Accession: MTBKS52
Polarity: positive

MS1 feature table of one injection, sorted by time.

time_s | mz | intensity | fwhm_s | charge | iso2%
275 | 344.232 | 3.1e1 | 5 | - | -
275 | 163.036 | 2.1e1 | 4 | - | -
275 | 566.135 | 1.7e1 | 4 | - | -
275 | 421.537 | 1.5e1 | 4 | - | -
276 | 316.205 | 4.7e1 | 4 | - | -
276 | 840.041 | 4.6e1 | 5 | - | -
276 | 143.117 | 2.5e1 | 4 | - | -
277 | 356.206 | 5.0e1 | 3 | - | -
278 | 158.959 | 7.9e1 | 4 | - | -
278 | 107.076 | 2.6e1 | 4 | - | -
279 | 193.083 | 6.3e1 | 2 | - | -
279 | 612.107 | 3.5e1 | 7 | 1 | -
279 | 559.128 | 1.8e1 | 4 | - | -
280 | 137.062 | 2.2e1 | 2 | - | -
281 | 360.192 | 4.9e1 | 4 | - | -
281 | 790.153 | 3.1e1 | 3 | - | -
281 | 423.110 | 2.0e1 | 7 | - | -
281 | 566.101 | 1.5e1 | 4 | - | -
281 | 303.032 | 4.1e1 | 3 | - | -
281 | 318.165 | 4.0e1 | 3 | - | -
281 | 289.975 | 3.7e1 | 3 | - | -
281 | 597.126 | 3.0e1 | 7 | - | -
282 | 578.126 | 4.2e1 | 4 | - | -
283 | 469.153 | 4.1e1 | 3 | - | -
283 | 110.021 | 1.4e1 | 11 | - | -
284 | 452.077 | 4.5e1 | 3 | - | -
284 | 735.839 | 2.7e1 | 4 | - | -
284 | 182.966 | 1.6e1 | 3 | - | -
284 | 831.159 | 6.8e1 | 3 | - | -
284 | 544.012 | 5.3e1 | 3 | - | -
285 | 736.325 | 2.9e1 | 4 | - | -
286 | 344.241 | 4.4e1 | 3 | - | -
286 | 549.121 | 3.2e1 | 3 | 1 | -
286 | 209.074 | 1.4e1 | 5 | - | -
286 | 511.080 | 2.2e1 | 3 | - | -
287 | 626.244 | 7.1e1 | 3 | - | -
287 | 578.113 | 5.5e1 | 6 | - | -
287 | 788.149 | 3.3e1 | 4 | - | -
287 | 467.206 | 2.4e1 | 5 | - | -
287 | 128.956 | 4.3e1 | 7 | - | -
288 | 130.969 | 4.6e1 | 15 | - | -
288 | 186.957 | 3.0e1 | 4 | - | -
289 | 965.282 | 1.5e1 | 4 | - | -
289 | 625.224 | 4.4e1 | 5 | - | -
289 | 141.960 | 3.6e1 | 9 | - | -
290 | 165.052 | 4.1e1 | 3 | - | -
290 | 854.059 | 8.0e1 | 3 | - | -
291 | 757.143 | 7.6e1 | 6 | - | -
291 | 833.138 | 6.1e1 | 3 | - | -
291 | 1655.204 | 5.7e1 | 2 | - | -
291 | 1603.274 | 4.9e1 | 3 | - | -
291 | 857.080 | 4.6e1 | 3 | - | -
291 | 801.817 | 3.7e1 | 3 | - | -
291 | 817.142 | 3.2e1 | 4 | - | -
291 | 761.328 | 1.8e1 | 3 | - | -
291 | 802.590 | 6.1e1 | 4 | - | -
291 | 1625.212 | 4.9e1 | 4 | - | -
291 | 209.148 | 4.4e1 | 4 | - | -
291 | 195.062 | 2.9e1 | 2 | - | -
291 | 417.143 | 2.0e1 | 4 | - | -
292 | 763.113 | 1.5e1 | 4 | - | -
292 | 787.142 | 6.4e1 | 3 | - | -
292 | 812.603 | 4.2e1 | 4 | 2 | -
292 | 814.113 | 2.2e1 | 4 | - | -
292 | 566.110 | 1.9e1 | 4 | - | -
292 | 914.037 | 1.5e1 | 3 | - | -
293 | 770.142 | 7.0e1 | 4 | - | -
293 | 648.030 | 3.8e1 | 3 | - | -
294 | 827.050 | 2.7e1 | 6 | - | -
294 | 413.538 | 2.1e1 | 3 | - | -
295 | 657.137 | 7.0e1 | 3 | - | -
295 | 510.076 | 2.7e1 | 4 | - | -
295 | 463.092 | 6.8e1 | 4 | - | -
295 | 451.126 | 1.5e1 | 4 | - | -
297 | 578.112 | 7.3e1 | 6 | - | -
297 | 321.044 | 3.1e1 | 4 | - | -
297 | 319.030 | 1.7e1 | 5 | - | -
298 | 845.101 | 6.9e1 | 3 | - | -
298 | 177.049 | 2.2e1 | 3 | - | -
298 | 182.185 | 7.0e1 | 3 | - | -
298 | 393.201 | 2.1e1 | 6 | - | -
298 | 549.017 | 1.6e1 | 3 | - | -
299 | 596.117 | 6.2e1 | 12 | - | -
299 | 991.195 | 3.2e1 | 5 | - | -
299 | 976.217 | 1.9e1 | 4 | - | -
300 | 141.961 | 3.5e1 | 10 | - | -
300 | 130.970 | 6.7e1 | 14 | - | -
300 | 186.958 | 3.1e1 | 5 | - | -
301 | 515.150 | 4.9e1 | 3 | - | -
301 | 535.160 | 1.5e1 | 3 | - | -
301 | 692.040 | 1.7e1 | 3 | - | -
302 | 565.112 | 5.3e1 | 5 | - | -
302 | 738.056 | 5.2e1 | 4 | - | -
302 | 1331.163 | 4.5e1 | 3 | - | -
302 | 1277.248 | 4.4e1 | 3 | - | -
302 | 331.065 | 4.2e1 | 3 | - | -
302 | 733.075 | 3.3e1 | 4 | - | -
302 | 494.113 | 3.0e1 | 2 | - | -
302 | 1333.185 | 1.7e1 | 4 | - | -
302 | 1301.196 | 4.6e1 | 4 | - | -
302 | 702.132 | 3.9e1 | 5 | - | -
302 | 649.198 | 1.8e1 | 3 | - | -
304 | 656.134 | 1.8e1 | 5 | - | -
304 | 113.967 | 5.4e1 | 46 | - | -
305 | 787.151 | 2.2e1 | 3 | - | -
305 | 130.011 | 1.7e1 | 13 | - | -
306 | 163.058 | 4.5e1 | 4 | - | -
306 | 158.005 | 3.5e1 | 7 | - | -
306 | 478.079 | 3.4e1 | 3 | - | -
306 | 559.098 | 3.1e1 | 3 | - | -
306 | 479.086 | 3.0e1 | 4 | - | -
306 | 177.057 | 2.3e1 | 6 | - | -
306 | 102.018 | 2.1e1 | 17 | - | -
306 | 442.201 | 7.7e1 | 4 | - | -
306 | 463.121 | 5.2e1 | 4 | - | -
306 | 103.043 | 2.2e1 | 3 | - | -
307 | 113.965 | 3.8e1 | 4 | - | -
307 | 596.132 | 6.5e1 | 4 | - | -
308 | 553.224 | 4.9e1 | 6 | - | -
308 | 358.249 | 3.9e1 | 3 | - | -
308 | 533.116 | 2.4e1 | 4 | - | -
309 | 393.181 | 5.3e1 | 4 | 1 | -
309 | 128.953 | 4.2e1 | 11 | - | -
310 | 799.101 | 7.8e1 | 4 | - | -
310 | 378.219 | 2.1e1 | 6 | - | -
311 | 186.957 | 2.6e1 | 8 | - | -
311 | 115.967 | 1.7e1 | 6 | - | -
312 | 503.163 | 5.1e1 | 2 | - | -
312 | 477.248 | 4.5e1 | 3 | - | -
312 | 601.122 | 4.4e1 | 4 | - | -
313 | 551.196 | 3.0e1 | 9 | - | -
313 | 191.140 | 5.9e1 | 3 | - | -
314 | 796.226 | 2.8e1 | 3 | - | -
314 | 201.052 | 2.2e1 | 3 | - | -
314 | 355.078 | 2.1e1 | 3 | - | -
315 | 401.133 | 4.1e1 | 8 | - | -
315 | 263.957 | 3.4e1 | 3 | - | -
315 | 891.106 | 4.1e1 | 3 | - | -
315 | 220.162 | 3.6e1 | 2 | - | -
315 | 565.122 | 2.8e1 | 5 | - | -
316 | 128.956 | 3.9e1 | 5 | - | -
317 | 771.169 | 4.1e1 | 5 | - | -
318 | 525.090 | 5.6e1 | 4 | - | -
318 | 1530.139 | 5.6e1 | 4 | - | -
318 | 1041.096 | 4.1e1 | 4 | - | -
318 | 592.007 | 5.5e1 | 3 | - | -
318 | 523.219 | 5.3e1 | 6 | - | -
318 | 1533.152 | 3.0e1 | 3 | - | -
318 | 541.083 | 2.4e1 | 4 | - | -
318 | 713.193 | 2.1e1 | 3 | - | -
319 | 635.995 | 2.1e1 | 3 | - | -
319 | 301.062 | 4.5e1 | 6 | - | -
320 | 186.955 | 2.8e1 | 6 | - | -
320 | 515.105 | 2.5e1 | 3 | - | -
320 | 565.104 | 2.2e1 | 5 | - | -
320 | 349.040 | 1.8e1 | 3 | - | -
321 | 351.055 | 4.7e1 | 4 | - | -
321 | 393.166 | 7.2e1 | 4 | - | -
321 | 416.237 | 5.0e1 | 2 | - | -
321 | 128.952 | 3.4e1 | 3 | - | -
321 | 137.095 | 3.4e1 | 4 | - | -
321 | 816.147 | 2.8e1 | 3 | - | -
322 | 133.105 | 7.3e1 | 4 | - | -
322 | 141.961 | 4.1e1 | 2 | - | -
322 | 223.127 | 3.4e1 | 3 | - | -
323 | 113.968 | 5.7e1 | 15 | - | -
323 | 185.111 | 1.7e1 | 4 | - | -
324 | 837.171 | 2.0e1 | 5 | - | -
324 | 836.179 | 2.9e1 | 4 | - | -
326 | 186.953 | 3.9e1 | 20 | - | -
326 | 141.959 | 3.2e1 | 9 | - | -
326 | 154.989 | 1.7e1 | 4 | - | -
327 | 465.200 | 2.9e1 | 4 | - | -
327 | 261.069 | 1.9e1 | 5 | - | -
327 | 685.123 | 3.3e1 | 4 | 1 | -
328 | 771.162 | 4.1e1 | 3 | - | -
328 | 115.971 | 1.5e1 | 3 | - | -
328 | 491.088 | 7.8e1 | 4 | - | -
329 | 805.179 | 2.3e1 | 4 | - | -
329 | 641.128 | 2.0e1 | 4 | - | -
329 | 110.019 | 1.7e1 | 5 | - | -
331 | 331.068 | 6.5e1 | 5 | - | -
331 | 128.955 | 4.5e1 | 11 | - | -
331 | 773.171 | 4.3e1 | 6 | - | -
331 | 969.288 | 2.7e1 | 3 | - | -
332 | 714.144 | 7.2e1 | 3 | - | -
332 | 671.147 | 5.6e1 | 4 | - | -
332 | 680.137 | 4.9e1 | 2 | - | -
332 | 102.017 | 1.9e1 | 5 | - | -
332 | 285.158 | 7.2e1 | 5 | - | -
332 | 447.194 | 5.0e1 | 3 | - | -
332 | 716.150 | 3.7e1 | 3 | - | -
332 | 970.311 | 1.9e1 | 4 | - | -
333 | 644.273 | 2.2e1 | 4 | - | -
333 | 737.166 | 1.8e1 | 6 | - | -
333 | 641.148 | 2.4e1 | 4 | - | -
334 | 835.184 | 5.3e1 | 5 | - | -
334 | 637.219 | 2.9e1 | 5 | - | -
334 | 715.132 | 7.7e1 | 5 | - | -
334 | 171.994 | 1.4e1 | 5 | - | -
335 | 666.168 | 6.4e1 | 5 | - | -
336 | 497.167 | 4.6e1 | 5 | - | -
337 | 401.136 | 2.4e1 | 6 | - | -
337 | 102.021 | 2.0e1 | 4 | - | -
337 | 130.013 | 1.8e1 | 10 | - | -
337 | 115.970 | 1.5e1 | 8 | - | -
338 | 681.121 | 2.2e1 | 4 | - | -
339 | 130.966 | 5.1e1 | 5 | - | -
339 | 468.205 | 2.0e1 | 4 | - | -
340 | 599.271 | 4.7e1 | 4 | - | -
340 | 141.961 | 3.5e1 | 13 | - | -
340 | 997.203 | 2.0e1 | 5 | - | -
340 | 110.022 | 1.5e1 | 11 | - | -
340 | 112.018 | 2.1e1 | 14 | - | -
341 | 766.223 | 2.7e1 | 3 | - | -
341 | 405.104 | 2.2e1 | 5 | - | -
343 | 491.092 | 2.4e1 | 4 | - | -
343 | 130.009 | 2.2e1 | 25 | - | -
343 | 102.017 | 1.5e1 | 4 | - | -
343 | 641.120 | 1.4e1 | 3 | - | -
344 | 494.105 | 2.2e1 | 3 | - | -
344 | 111.985 | 2.1e1 | 8 | - | -
345 | 128.954 | 4.3e1 | 16 | - | -
346 | 549.089 | 3.2e1 | 4 | - | -
346 | 769.329 | 1.9e1 | 5 | - | -
347 | 330.058 | 3.1e1 | 5 | - | -
347 | 332.074 | 2.2e1 | 4 | - | -
347 | 581.106 | 1.7e1 | 5 | - | -
348 | 186.955 | 3.1e1 | 14 | - | -
349 | 158.003 | 3.7e1 | 26 | - | -
349 | 659.094 | 1.9e1 | 2 | - | -
349 | 1050.245 | 2.0e1 | 5 | - | -
350 | 407.155 | 2.6e1 | 4 | - | -
351 | 219.098 | 2.9e1 | 4 | - | -
351 | 569.100 | 2.2e1 | 3 | - | -
351 | 113.967 | 6.0e1 | 38 | - | -
351 | 112.022 | 1.7e1 | 5 | - | -
352 | 141.960 | 4.3e1 | 34 | - | -
352 | 169.986 | 2.0e1 | 3 | - | -
354 | 790.256 | 2.5e1 | 3 | - | -
354 | 111.983 | 2.4e1 | 6 | - | -
354 | 139.038 | 5.4e1 | 4 | - | -
355 | 515.215 | 5.0e1 | 3 | 1 | -
355 | 1122.906 | 4.2e1 | 5 | - | -
355 | 1124.688 | 1.5e1 | 4 | - | -
355 | 789.263 | 4.6e1 | 3 | - | -
357 | 689.155 | 4.1e1 | 7 | 1 | -
357 | 102.016 | 1.5e1 | 6 | - | -
357 | 115.969 | 1.7e1 | 3 | - | -
358 | 1310.142 | 3.2e1 | 4 | - | -
359 | 1292.377 | 1.6e1 | 5 | - | -
359 | 687.135 | 3.5e1 | 4 | - | -
361 | 285.159 | 3.5e1 | 4 | - | -
361 | 801.161 | 1.5e1 | 4 | - | -
361 | 1309.913 | 1.6e1 | 4 | - | -
362 | 130.969 | 5.9e1 | 49 | - | -
363 | 469.090 | 5.3e1 | 5 | - | -
363 | 504.132 | 1.7e1 | 3 | - | -
363 | 128.954 | 4.8e1 | 32 | - | -
363 | 631.119 | 4.2e1 | 6 | - | -
363 | 353.065 | 2.7e1 | 7 | - | -
364 | 271.180 | 3.9e1 | 4 | - | -
364 | 807.269 | 3.6e1 | 6 | - | -
364 | 473.206 | 2.1e1 | 3 | - | -
364 | 111.990 | 1.5e1 | 6 | - | -
365 | 493.107 | 1.6e1 | 4 | - | -
365 | 672.160 | 1.5e1 | 3 | - | -
365 | 169.979 | 1.5e1 | 6 | - | -
366 | 331.068 | 3.0e1 | 4 | - | -
366 | 207.060 | 1.7e1 | 8 | - | -
366 | 761.141 | 2.2e1 | 4 | - | -
367 | 828.199 | 1.6e1 | 4 | - | -
367 | 393.061 | 3.9e1 | 5 | - | -
367 | 527.116 | 3.1e1 | 3 | 1 | -
370 | 130.012 | 1.6e1 | 10 | - | -
370 | 158.003 | 3.6e1 | 23 | - | -
371 | 110.020 | 2.1e1 | 31 | - | -
371 | 1048.229 | 2.4e1 | 3 | - | -
374 | 227.020 | 2.0e1 | 4 | - | -
374 | 823.269 | 6.9e1 | 6 | 1 | -
374 | 186.953 | 3.5e1 | 26 | - | -
375 | 659.142 | 2.7e1 | 2 | - | -
375 | 115.080 | 2.6e1 | 3 | - | -
375 | 643.116 | 3.2e1 | 4 | - | -
377 | 316.146 | 6.5e1 | 6 | - | -
377 | 288.041 | 2.7e1 | 4 | - | -
377 | 115.971 | 1.4e1 | 5 | - | -
378 | 113.969 | 5.2e1 | 13 | - | -
378 | 430.104 | 5.7e1 | 5 | - | -
379 | 331.067 | 2.4e1 | 5 | - | -
379 | 179.141 | 3.7e1 | 6 | - | -
381 | 399.174 | 4.3e1 | 5 | - | -
381 | 317.053 | 2.6e1 | 5 | - | -
381 | 197.149 | 1.5e1 | 3 | - | -
381 | 481.285 | 3.9e1 | 5 | - | -
381 | 301.232 | 1.9e1 | 6 | - | -
382 | 478.114 | 3.5e1 | 7 | - | -
382 | 457.089 | 3.1e1 | 5 | - | -
383 | 447.190 | 4.8e1 | 6 | - | -
384 | 442.238 | 5.0e1 | 5 | - | -
384 | 186.956 | 4.1e1 | 18 | - | -
384 | 255.203 | 3.2e1 | 4 | - | -
384 | 169.973 | 1.8e1 | 4 | - | -
385 | 171.991 | 1.6e1 | 11 | - | -
385 | 130.971 | 5.7e1 | 12 | - | -
385 | 547.246 | 3.8e1 | 5 | - | -
385 | 149.133 | 2.4e1 | 6 | - | -
386 | 195.134 | 5.6e1 | 6 | - | -
387 | 102.020 | 2.4e1 | 4 | - | -
387 | 100.512 | 1.5e1 | 11 | - | -
387 | 253.133 | 2.9e1 | 4 | - | -
387 | 284.063 | 2.7e1 | 4 | - | -
388 | 111.992 | 1.8e1 | 7 | - | -
390 | 419.077 | 6.4e1 | 3 | - | -
390 | 405.088 | 3.0e1 | 4 | - | -
390 | 130.010 | 2.1e1 | 11 | - | -
391 | 112.020 | 2.6e1 | 23 | - | -
391 | 1461.070 | 1.5e1 | 4 | - | -
392 | 113.967 | 6.8e1 | 48 | - | -
392 | 128.953 | 5.2e1 | 4 | - | -
392 | 158.004 | 4.3e1 | 8 | - | -
393 | 130.968 | 5.5e1 | 4 | - | -
398 | 158.001 | 4.1e1 | 7 | - | -
399 | 130.971 | 6.3e1 | 7 | - | -
399 | 100.510 | 1.5e1 | 3 | - | -
399 | 112.016 | 2.1e1 | 4 | - | -
400 | 549.262 | 4.5e1 | 8 | - | -
401 | 130.011 | 2.2e1 | 14 | - | -
401 | 115.966 | 1.4e1 | 3 | - | -
404 | 130.969 | 6.8e1 | 15 | - | -
404 | 102.017 | 1.8e1 | 23 | - | -
406 | 158.003 | 3.9e1 | 20 | - | -
406 | 1461.776 | 4.2e1 | 4 | - | -
407 | 141.962 | 3.8e1 | 11 | - | -
411 | 112.019 | 2.7e1 | 22 | - | -
413 | 128.954 | 5.5e1 | 23 | - | -
413 | 169.979 | 1.6e1 | 3 | - | -
414 | 1464.073 | 2.2e1 | 4 | - | -
415 | 115.972 | 1.6e1 | 3 | - | -
417 | 616.246 | 1.5e1 | 8 | - | -
417 | 415.138 | 1.5e1 | 4 | - | -
418 | 186.954 | 4.3e1 | 19 | - | -
419 | 112.967 | 1.6e1 | 4 | - | -
420 | 154.992 | 1.7e1 | 6 | - | -
421 | 169.972 | 1.5e1 | 5 | - | -
422 | 112.019 | 2.8e1 | 15 | - | -
422 | 600.269 | 1.5e1 | 5 | - | -
422 | 557.118 | 3.1e1 | 7 | - | -
423 | 497.112 | 7.2e1 | 7 | - | -
423 | 333.078 | 4.1e1 | 5 | - | -
423 | 171.989 | 2.0e1 | 4 | - | -
424 | 111.986 | 2.0e1 | 7 | - | -
425 | 115.970 | 1.9e1 | 11 | - | -
426 | 714.005 | 3.1e1 | 4 | - | -
426 | 374.274 | 6.3e1 | 5 | - | -
427 | 367.161 | 5.0e1 | 4 | - | -
427 | 692.295 | 2.0e1 | 3 | - | -
427 | 713.164 | 3.9e1 | 5 | - | -
427 | 346.240 | 3.7e1 | 4 | - | -
427 | 235.168 | 3.0e1 | 4 | - | -
427 | 295.206 | 1.6e1 | 3 | - | -
428 | 257.183 | 4.1e1 | 3 | - | -
428 | 133.105 | 2.9e1 | 6 | - | -
428 | 764.223 | 1.8e1 | 7 | - | -
429 | 235.161 | 4.6e1 | 6 | - | -
429 | 908.198 | 2.3e1 | 3 | - | -
430 | 360.252 | 4.3e1 | 8 | - | -
430 | 111.989 | 2.2e1 | 3 | - | -
430 | 693.296 | 2.2e1 | 5 | - | -
431 | 505.323 | 7.5e1 | 5 | - | -
431 | 385.132 | 7.3e1 | 8 | - | -
431 | 365.116 | 6.5e1 | 5 | - | -
431 | 311.204 | 3.8e1 | 8 | - | -
431 | 385.125 | 7.6e1 | 5 | - | -
431 | 497.106 | 6.0e1 | 7 | - | -
431 | 307.072 | 5.6e1 | 9 | - | -
431 | 603.376 | 4.6e1 | 4 | - | -
431 | 621.391 | 3.3e1 | 7 | - | -
432 | 505.313 | 6.8e1 | 5 | - | -
432 | 213.143 | 6.5e1 | 3 | - | -
432 | 680.383 | 4.3e1 | 7 | - | -
432 | 387.126 | 3.5e1 | 4 | - | -
432 | 1091.392 | 3.2e1 | 5 | - | -
432 | 585.370 | 3.1e1 | 3 | - | -
432 | 384.130 | 3.0e1 | 4 | - | -
432 | 1094.410 | 2.5e1 | 5 | - | -
432 | 498.120 | 2.3e1 | 3 | - | -
432 | 595.240 | 1.5e1 | 3 | - | -
432 | 177.125 | 6.5e1 | 8 | - | -
432 | 159.117 | 5.1e1 | 9 | - | -
432 | 487.308 | 4.3e1 | 4 | - | -
432 | 719.302 | 2.1e1 | 3 | - | -
433 | 135.118 | 2.8e1 | 6 | - | -
433 | 265.200 | 2.4e1 | 4 | - | -
433 | 115.966 | 1.8e1 | 7 | - | -
433 | 368.169 | 1.5e1 | 3 | - | -
433 | 374.270 | 6.5e1 | 8 | - | -
435 | 141.962 | 3.6e1 | 10 | - | -
435 | 498.107 | 2.5e1 | 4 | - | -
436 | 102.019 | 1.9e1 | 8 | - | -
